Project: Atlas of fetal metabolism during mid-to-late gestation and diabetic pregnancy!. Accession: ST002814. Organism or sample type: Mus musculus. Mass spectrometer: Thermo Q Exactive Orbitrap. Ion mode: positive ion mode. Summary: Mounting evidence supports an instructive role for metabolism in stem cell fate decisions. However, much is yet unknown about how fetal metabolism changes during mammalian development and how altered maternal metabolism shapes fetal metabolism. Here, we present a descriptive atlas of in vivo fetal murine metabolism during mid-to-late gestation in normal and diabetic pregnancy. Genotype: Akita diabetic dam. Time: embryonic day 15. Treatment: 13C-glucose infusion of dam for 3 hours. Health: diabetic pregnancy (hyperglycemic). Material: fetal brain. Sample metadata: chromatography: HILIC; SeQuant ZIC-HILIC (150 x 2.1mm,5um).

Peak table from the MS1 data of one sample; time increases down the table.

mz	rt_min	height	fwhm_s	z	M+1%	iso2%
649.0206	9.54	2.6e4	25	-	-	-
567.9686	9.54	2.5e4	22	-	-	-
912.0039	9.54	2.3e4	13	-	-	-
246.1331	9.54	2.2e4	113	-	-	-
401.2467	9.54	2.1e4	123	-	-	-
152.0562	9.54	2.1e4	19	-	-	-
508.0412	9.54	2.0e4	16	-	-	-
97.0281	9.54	1.8e4	19	-	-	-
508.0326	9.54	1.4e4	16	-	-	-
299.3049	9.54	9.7e3	121	-	-	-
284.2943	9.54	9.6e3	13	-	-	-
525.0286	9.60	2.2e5	19	1	12	-
529.9699	9.60	2.1e5	25	1	29	19
212.0864	9.60	1.6e5	120	-	-	-
256.1649	9.60	1.2e5	592	-	-	-
710.0769	9.60	1.1e5	47	-	-	-
709.9337	9.60	1.0e5	35	-	-	-
621.5683	9.60	9.3e4	22	-	-	-
621.3178	9.60	9.1e4	38	-	-	-
177.0504	9.60	8.3e4	16	-	-	-
709.7906	9.60	7.9e4	54	-	-	-
621.1927	9.60	7.1e4	38	-	-	-
228.1954	9.60	6.5e4	510	-	-	-
710.3632	9.60	5.7e4	41	-	-	-
546.9980	9.60	5.3e4	25	1	30	-
627.9471	9.60	4.7e4	32	-	-	-
586.9751	9.60	3.9e4	28	-	-	-
710.5068	9.60	3.8e4	19	-	-	-
827.9216	9.60	2.8e4	57	-	-	-
750.0680	9.60	2.7e4	22	-	-	-
178.0537	9.60	2.5e4	13	-	-	-
214.9707	9.60	2.3e4	47	-	-	-
417.1605	9.60	2.3e4	16	-	-	-
274.0138	9.60	2.0e4	19	-	-	-
719.0888	9.60	1.5e4	22	-	-	-
290.0720	9.60	1.4e4	32	-	-	-
771.0410	9.60	1.3e4	13	-	-	-
425.0443	9.60	1.3e4	31	-	-	-
394.1885	9.60	1.2e4	38	-	-	-
183.1015	9.60	1.1e4	19	-	-	-
194.1385	9.60	1.1e4	16	-	-	-
281.0730	9.65	1.7e5	19	1	31	19
212.0603	9.65	1.6e5	47	-	-	-
319.1128	9.65	1.5e5	16	-	-	-
284.0831	9.65	1.4e5	19	-	-	-
264.0467	9.65	1.1e5	19	-	-	-
212.1251	9.65	9.7e4	25	-	-	-
621.4433	9.65	9.0e4	32	-	-	-
710.2199	9.65	8.5e4	50	-	-	-
267.0564	9.65	8.4e4	19	-	-	-
521.0656	9.65	8.1e4	16	1	32	-
136.0616	9.65	7.9e4	167	-	-	-
768.0313	9.65	7.8e4	19	1	39	-
252.1436	9.65	6.4e4	636	-	-	-
207.0053	9.65	5.7e4	22	-	-	-
127.0390	9.65	5.2e4	16	-	-	-
231.0358	9.65	4.6e4	16	-	-	-
364.0992	9.65	4.6e4	16	-	-	-
228.0256	9.65	4.5e4	19	-	-	-
212.0781	9.65	4.4e4	38	-	-	-
246.0362	9.65	4.1e4	25	-	-	-
472.1239	9.65	3.7e4	19	-	-	-
462.1931	9.65	3.6e4	19	-	-	-
249.0460	9.65	3.6e4	16	-	-	-
503.1030	9.65	3.5e4	16	-	-	-
790.0085	9.65	3.0e4	19	-	-	-
709.6470	9.65	3.0e4	50	-	-	-
523.0720	9.65	2.9e4	13	-	-	-
98.9845	9.65	2.8e4	16	-	-	-
289.0383	9.65	2.6e4	19	-	-	-
621.8187	9.65	2.5e4	44	-	-	-
444.1020	9.65	2.1e4	13	-	-	-
229.0289	9.65	2.0e4	16	-	-	-
257.1528	9.65	2.0e4	25	-	-	-
431.1416	9.65	1.8e4	13	-	-	-
339.0134	9.65	1.8e4	13	-	-	-
772.0429	9.65	1.5e4	16	-	-	-
308.0325	9.65	1.5e4	19	-	-	-
266.0529	9.65	1.5e4	13	-	-	-
247.0396	9.65	1.5e4	16	-	-	-
189.1483	9.65	1.4e4	80	-	-	-
258.6621	9.65	1.2e4	16	-	-	-
270.1806	9.65	1.1e4	25	-	-	-
141.0909	9.65	1.0e4	175	-	-	-
370.2330	9.65	1.0e4	47	-	-	-
277.1024	9.70	1.3e5	16	-	-	-
262.1386	9.70	3.7e4	22	-	-	-
744.0813	9.70	3.1e4	19	-	-	-
484.2754	9.70	3.0e4	19	-	-	-
551.9507	9.70	2.7e4	28	-	-	-
145.0970	9.70	2.4e4	38	-	-	-
543.0475	9.70	2.3e4	13	-	-	-
524.0761	9.70	2.3e4	13	-	-	-
298.9925	9.70	2.3e4	19	-	-	-
710.6488	9.70	2.3e4	47	-	-	-
305.0007	9.70	1.9e4	16	-	-	-
139.0500	9.70	1.3e4	385	-	-	-
828.7567	9.70	1.3e4	13	-	-	-
118.0517	9.70	1.2e4	81	-	-	-
156.0555	9.70	1.1e4	35	-	-	-
402.9770	9.70	9.6e3	16	-	-	-
290.1451	9.76	8.8e4	19	-	-	-
265.0556	9.76	5.1e4	35	-	-	-
386.2311	9.76	3.8e4	25	-	-	-
221.1489	9.76	3.2e4	29	-	-	-
308.1504	9.76	1.2e4	38	-	-	-
649.9302	9.76	1.1e4	16	-	-	-
173.1169	9.76	1.0e4	48	-	-	-
79.0218	9.80	1.3e5	222	-	-	-
276.1549	9.80	1.0e5	25	1	14	-
304.1608	9.80	7.3e4	22	-	-	-
565.1267	9.80	5.0e4	16	-	-	-
70.1291	9.80	4.4e4	9	-	-	-
828.2561	9.80	3.2e4	32	-	-	-
257.1685	9.80	1.8e4	114	-	-	-
360.1492	9.80	1.3e4	16	-	-	-
240.9247	9.80	1.2e4	16	-	-	-
220.1818	9.80	1.1e4	63	-	-	-
279.1008	9.80	1.1e4	22	-	-	-
351.0677	9.80	1.1e4	13	-	-	-
488.1629	9.86	1.4e5	19	1	19	-
287.0868	9.86	1.3e5	19	-	-	-
516.1847	9.86	1.3e5	16	-	-	-
626.2138	9.86	1.2e5	16	-	-	-
212.0629	9.86	1.2e5	55	-	-	-
612.1800	9.86	7.7e4	19	-	-	-
322.1236	9.86	7.6e4	19	-	-	-
424.1550	9.86	6.3e4	22	-	-	-
446.1160	9.86	5.6e4	16	-	-	-
812.0918	9.86	5.5e4	16	-	-	-
158.0442	9.86	5.1e4	19	-	-	-
587.1087	9.86	5.0e4	13	-	-	-
88.0388	9.86	4.2e4	13	-	-	-
547.1634	9.86	4.0e4	16	-	-	-
269.0761	9.86	2.5e4	16	-	-	-
175.0825	9.86	2.3e4	28	-	-	-
76.2736	9.86	2.1e4	19	-	-	-
176.1413	9.86	1.9e4	16	-	-	-
175.1699	9.86	1.8e4	22	-	-	-
655.1677	9.86	1.5e4	16	-	-	-
378.1497	9.86	1.5e4	13	-	-	-
645.1296	9.86	1.5e4	13	-	-	-
245.0772	9.86	1.4e4	28	-	-	-
175.2049	9.86	1.3e4	22	-	-	-
217.0816	9.86	1.2e4	22	-	-	-
180.1018	9.86	1.1e4	41	-	-	-
158.0963	9.86	8.8e3	29	-	-	-
350.1549	9.91	1.8e5	19	1	17	-
647.1434	9.91	1.1e5	16	1	29	-
305.0789	9.91	7.1e4	13	-	-	-
349.0612	9.91	4.7e4	19	-	-	-
621.6943	9.91	4.2e4	50	-	-	-
447.0381	9.91	3.4e4	13	-	-	-
394.1448	9.91	3.3e4	19	-	-	-
70.2409	9.91	2.4e4	13	-	-	-
834.0694	9.91	2.4e4	16	-	-	-
204.0268	9.91	2.3e4	16	-	-	-
452.1503	9.91	2.2e4	13	-	-	-
460.1664	9.91	1.8e4	13	-	-	-
118.1005	9.91	9.7e3	22	-	-	-
290.0976	9.96	1.4e5	25	1	11	-
404.0245	9.96	1.3e5	19	-	-	-
192.0500	9.96	1.1e5	19	-	-	-
187.0001	9.96	4.0e4	22	-	-	-
305.2430	9.96	3.7e4	13	-	-	-
621.0669	9.96	2.6e4	60	-	-	-
426.0063	9.96	1.4e4	13	-	-	-
151.0864	9.96	8.3e3	54	-	-	-
366.1498	10.02	1.8e5	19	1	13	-
212.1786	10.02	9.7e4	22	-	-	-
554.1408	10.02	3.6e4	22	-	-	-
340.0798	10.02	3.1e4	16	-	-	-
316.1610	10.02	2.4e4	83	-	-	-
288.9782	10.02	1.6e4	41	-	-	-
395.0859	10.02	1.3e4	16	-	-	-
565.2102	10.02	1.1e4	16	-	-	-
217.1793	10.02	9.8e3	83	-	-	-
205.1181	10.02	8.0e3	29	-	-	-
212.1296	10.07	1.4e5	54	1	8	-
238.0375	10.07	1.2e5	19	-	-	-
291.0817	10.07	6.9e4	19	-	-	-
74.0970	10.07	4.7e4	29	-	-	-
276.1951	10.07	4.6e4	609	-	-	-
917.2484	10.07	2.8e4	16	-	-	-
313.0634	10.07	2.7e4	16	-	-	-
142.0861	10.07	2.5e4	417	-	-	-
236.0729	10.07	2.3e4	42	-	-	-
174.1276	10.07	1.1e4	50	-	-	-
240.1703	10.07	1.1e4	158	-	-	-
183.1015	10.07	9.9e3	159	-	-	-
415.2101	10.07	9.8e3	19	-	-	-
170.1285	10.07	9.3e3	13	-	-	-
118.0725	10.07	9.3e3	152	-	-	-
216.1229	10.07	9.1e3	29	-	-	-
250.0504	10.12	1.3e5	25	-	-	-
212.0105	10.12	1.0e5	25	-	-	-
669.0776	10.12	9.6e4	19	1	54	58
382.1995	10.12	5.6e4	29	-	-	-
147.1126	10.12	4.4e4	25	-	-	-
212.0568	10.12	4.1e4	29	-	-	-
399.1437	10.12	4.0e4	22	1	31	-
919.2331	10.12	3.9e4	13	2	75	-
930.2229	10.12	3.8e4	13	2	80	-
824.2454	10.12	3.5e4	19	-	-	-
146.1650	10.12	3.3e4	22	-	-	-
212.1182	10.12	2.6e4	99	-	-	-
828.4217	10.12	2.4e4	47	-	-	-
320.1083	10.12	2.3e4	41	-	-	-
171.1376	10.12	2.1e4	69	-	-	-
754.1766	10.12	1.9e4	19	-	-	-
315.1850	10.12	1.8e4	16	-	-	-
153.2878	10.12	1.8e4	13	-	-	-
968.2206	10.12	1.5e4	13	-	-	-
439.2097	10.12	1.3e4	16	-	-	-
238.1796	10.12	1.3e4	88	-	-	-
326.0561	10.12	1.2e4	16	-	-	-
394.1885	10.12	1.2e4	47	-	-	-
134.0810	10.12	9.7e3	122	-	-	-
613.1777	10.18	8.4e4	22	-	-	-
613.1979	10.18	5.5e4	16	-	-	-
651.1107	10.18	5.5e4	19	1	29	25
657.1225	10.18	5.3e4	22	-	-	-
212.0745	10.18	4.5e4	19	-	-	-
70.5706	10.18	2.9e4	19	-	-	-
212.0504	10.18	2.7e4	38	-	-	-
484.1150	10.18	2.5e4	13	-	-	-
613.2244	10.18	2.4e4	16	-	-	-
89.1078	10.18	2.2e4	22	-	-	-
284.0524	10.18	1.6e4	16	-	-	-
749.0788	10.18	1.4e4	22	-	-	-
171.0530	10.18	1.2e4	41	-	-	-
171.0880	10.18	1.1e4	19	-	-	-
632.1312	10.18	1.1e4	13	-	-	-
355.0180	10.23	7.4e4	19	-	-	-
277.1024	10.23	6.9e4	16	-	-	-
590.0880	10.23	5.7e4	19	1	29	-
537.0978	10.23	5.7e4	16	2	40	-
746.0961	10.23	4.9e4	19	1	29	-
556.1368	10.23	3.4e4	16	1	29	-
372.0446	10.23	3.0e4	16	-	-	-
380.0746	10.23	1.7e4	13	-	-	-
273.1472	10.28	1.7e5	23	1	9	-
104.1349	10.28	1.5e5	13	-	-	-
301.1516	10.28	5.3e4	16	-	-	-
612.1261	10.28	5.3e4	16	-	-	-
188.1154	10.28	3.6e4	13	-	-	-
375.2227	10.28	3.1e4	16	-	-	-
300.1911	10.28	3.0e4	23	-	-	-
218.1497	10.28	1.3e4	25	-	-	-
376.9998	10.28	1.2e4	13	-	-	-
306.0924	10.28	1.0e4	16	-	-	-
711.1249	10.33	1.5e5	17	1	26	16
733.1066	10.33	7.3e4	13	1	29	-
104.1224	10.33	4.6e4	17	-	-	-
245.0763	10.33	4.0e4	17	-	-	-
104.1004	10.33	3.7e4	34	-	-	-
104.1156	10.33	3.5e4	27	-	-	-
104.1148	10.33	3.3e4	30	-	-	-
204.1471	10.33	2.8e4	20	-	-	-
148.0966	10.33	2.1e4	50	-	-	-
203.1834	10.33	2.0e4	80	-	-	-
203.1185	10.33	1.5e4	20	-	-	-
755.0909	10.33	1.5e4	16	-	-	-
182.0842	10.33	9.1e3	17	-	-	-
249.0712	10.39	4.2e4	20	-	-	-
285.0687	10.39	2.3e4	14	-	-	-
397.1016	10.39	2.1e4	24	-	-	-
206.1519	10.39	2.1e4	27	-	-	-
270.0577	10.39	1.2e4	24	-	-	-
148.1137	10.39	1.0e4	17	-	-	-
104.0960	10.45	1.9e5	17	1	7	-
104.0796	10.45	1.8e5	17	1	8	-
104.1194	10.45	1.7e5	21	1	7	13
104.1036	10.45	1.3e5	17	-	-	-
142.9383	10.45	9.4e4	21	-	-	-
248.0759	10.45	8.5e4	17	-	-	-
104.1027	10.45	5.8e4	24	-	-	-
137.9830	10.45	3.9e4	14	-	-	-
262.8873	10.45	2.2e4	14	-	-	-
198.9430	10.45	2.1e4	24	-	-	-
158.9123	10.45	1.6e4	21	-	-	-
183.9648	10.45	1.6e4	17	-	-	-
340.0267	10.45	1.3e4	24	-	-	-
244.0231	10.45	1.2e4	14	-	-	-
260.0007	10.45	1.2e4	17	-	-	-
354.0250	10.45	1.1e4	14	-	-	-
318.8916	10.45	1.0e4	14	-	-	-
76.0399	10.45	6.9e3	34	-	-	-
240.9149	10.45	6.5e3	14	-	-	-
104.1357	10.51	1.9e5	24	1	8	-
104.1131	10.51	3.4e4	27	-	-	-
164.9202	10.51	2.6e4	17	-	-	-
621.9450	10.51	1.1e4	31	-	-	-
193.9879	10.51	9.8e3	37	-	-	-
104.1179	10.56	1.1e5	21	1	10	20
117.1023	10.56	3.6e4	28	-	-	-
264.0533	10.56	9.1e3	17	-	-	-
277.0315	10.56	7.1e3	17	-	-	-
93.0655	10.56	6.6e3	27	-	-	-
397.1640	10.56	5.8e3	24	-	-	-
484.9745	10.62	1.1e5	20	1	13	-
104.1346	10.62	9.8e4	10	-	-	-
212.0599	10.62	8.3e4	17	-	-	-
547.9706	10.62	5.6e4	23	1	31	19
265.1112	10.62	3.9e4	38	1	18	-
466.0124	10.62	3.7e4	23	-	-	-
104.0988	10.62	2.8e4	36	-	-	-
563.9481	10.62	1.7e4	23	-	-	-
254.0866	10.62	1.5e4	14	-	-	-
564.9969	10.62	1.2e4	27	-	-	-
524.9544	10.62	1.0e4	20	-	-	-
522.9304	10.62	6.8e3	14	-	-	-
211.0640	10.68	1.3e5	17	-	-	-
212.0682	10.68	1.1e5	17	-	-	-
506.9583	10.68	7.8e4	23	1	12	-
296.0969	10.68	5.4e4	17	1	27	24
193.0341	10.68	4.1e4	17	-	-	-
523.9706	10.68	3.7e4	31	1	22	-
213.0706	10.68	3.3e4	17	-	-	-
224.0759	10.68	3.0e4	20	-	-	-
205.1293	10.68	3.0e4	24	-	-	-
528.9408	10.68	2.1e4	23	-	-	-
408.0455	10.68	2.0e4	14	-	-	-
506.9427	10.68	1.7e4	30	-	-	-
561.9676	10.68	9.9e3	20	-	-	-
175.0235	10.68	9.1e3	20	-	-	-
214.9810	10.68	7.7e3	14	-	-	-
214.9327	10.68	7.3e3	17	-	-	-
230.9898	10.73	1.7e5	24	-	-	-
297.0561	10.73	7.4e4	24	-	-	-
231.9930	10.73	5.2e4	24	-	-	-
264.0709	10.73	4.7e4	20	-	-	-
606.0830	10.73	4.6e4	20	1	35	24
232.9965	10.73	4.1e4	24	1	24	-
407.0422	10.73	3.9e4	14	-	-	-
256.0297	10.73	3.2e4	24	-	-	-
368.0401	10.73	2.9e4	20	-	-	-
298.0593	10.73	2.7e4	24	-	-	-
409.0489	10.73	2.4e4	14	-	-	-
238.0917	10.73	2.3e4	20	-	-	-
299.0625	10.73	2.1e4	24	-	-	-
147.0286	10.73	2.1e4	20	-	-	-
239.0043	10.73	1.7e4	20	-	-	-
385.0669	10.73	1.5e4	17	-	-	-
274.0399	10.73	1.3e4	24	-	-	-
313.0334	10.73	1.2e4	20	-	-	-
194.0375	10.73	1.2e4	17	-	-	-
232.9879	10.73	1.2e4	17	-	-	-
257.0328	10.73	1.1e4	17	-	-	-
609.0929	10.73	1.1e4	14	-	-	-
426.1029	10.73	1.1e4	14	-	-	-
299.0534	10.73	1.0e4	17	-	-	-
150.0581	10.73	7.4e3	28	-	-	-
338.3410	10.73	7.3e3	20	-	-	-
131.1066	10.73	6.5e3	23	-	-	-
210.1123	10.73	5.6e3	37	-	-	-
314.1788	10.73	5.4e3	38	-	-	-
212.1781	10.79	7.4e4	48	-	-	-
236.9978	10.79	6.1e4	30	-	-	-
286.0528	10.79	3.1e4	20	-	-	-
238.0011	10.79	1.9e4	27	-	-	-
278.0114	10.79	1.8e4	30	-	-	-
390.0222	10.79	9.9e3	24	-	-	-
243.0258	10.79	9.4e3	24	-	-	-
252.9713	10.79	8.8e3	20	-	-	-
406.1447	10.85	5.8e4	17	-	-	-
104.0430	10.85	1.3e4	102	-	-	-
258.9796	10.85	1.1e4	20	-	-	-
218.1496	10.85	1.0e4	17	-	-	-
216.0662	10.85	7.2e3	121	-	-	-
172.1097	10.85	6.1e3	30	-	-	-
341.0024	10.90	9.1e4	30	1	22	14
362.9843	10.90	4.1e4	27	1	17	-
322.9919	10.90	3.1e4	31	-	-	-
347.0226	10.90	1.4e4	24	-	-	-
171.1375	10.90	1.3e4	35	-	-	-
344.0127	10.90	1.3e4	27	-	-	-
270.1805	10.90	1.1e4	143	-	-	-
189.1230	10.90	7.8e3	117	-	-	-
400.9688	10.90	7.7e3	13	-	-	-
171.1724	10.90	6.5e3	37	-	-	-
113.0712	10.90	6.5e3	55	-	-	-
522.9865	10.90	5.8e3	13	-	-	-
483.9909	10.96	8.2e4	24	1	11	-
212.1278	10.96	7.8e4	65	-	-	-
340.0622	10.96	2.7e4	27	-	-	-
399.1436	10.96	2.2e4	127	-	-	-
190.1568	10.96	1.9e4	20	-	-	-
384.9662	10.96	1.5e4	27	-	-	-
505.9732	10.96	1.4e4	24	-	-	-
505.9574	10.96	1.1e4	27	-	-	-
527.0329	10.96	9.6e3	17	-	-	-
299.9934	10.96	8.0e3	24	-	-	-
118.1004	10.96	7.4e3	111	-	-	-
202.1437	10.96	6.7e3	41	-	-	-
306.1806	10.96	5.6e3	41	-	-	-
317.1535	10.96	5.5e3	21	-	-	-
306.0924	11.02	2.0e5	17	1	10	-
306.0748	11.02	1.4e5	17	1	9	-
328.0743	11.02	1.2e5	17	1	9	-
